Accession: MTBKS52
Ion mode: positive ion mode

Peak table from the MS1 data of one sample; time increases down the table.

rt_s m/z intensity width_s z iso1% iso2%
906 480.449 5.2e1 4 - - -
906 114.015 3.1e1 3 - - -
906 624.631 5.2e1 7 - - -
906 567.565 4.1e1 5 - - -
906 584.513 3.0e1 4 - - -
906 103.961 2.0e1 6 - - -
907 621.618 4.8e1 3 - - -
908 576.557 8.8e1 5 - - -
908 608.588 7.3e1 4 - - -
908 115.971 2.7e1 4 - - -
908 720.600 1.6e1 6 - - -
908 664.684 4.4e1 5 - - -
908 101.008 3.0e1 4 - - -
909 485.488 2.7e1 5 - - -
909 709.713 1.4e1 4 - - -
909 144.987 8.9e1 11 - - -
910 577.542 4.3e1 6 - - -
910 532.488 6.5e1 3 - - -
910 647.635 4.1e1 3 - - -
911 573.504 2.4e1 4 - - -
911 624.636 7.3e1 4 - - -
911 482.472 7.1e1 5 - - -
911 518.458 4.8e1 6 - - -
911 742.721 1.8e1 5 - - -
911 113.517 1.5e1 4 - - -
912 646.631 6.5e1 3 - - -
912 650.658 7.1e1 3 - - -
912 468.452 5.3e1 11 - - -
912 658.635 4.4e1 5 - - -
912 635.649 3.8e1 2 - - -
913 101.514 3.8e1 3 - - -
913 507.502 3.0e1 3 - - -
913 644.621 5.4e1 3 - - -
913 110.944 1.0e1 4 - - -
914 100.014 6.2e1 41 - - -
914 633.601 5.0e1 4 - - -
914 649.635 4.8e1 5 - - -
914 647.624 3.7e1 4 - - -
914 554.551 8.9e1 4 - - -
914 632.607 7.8e1 6 - - -
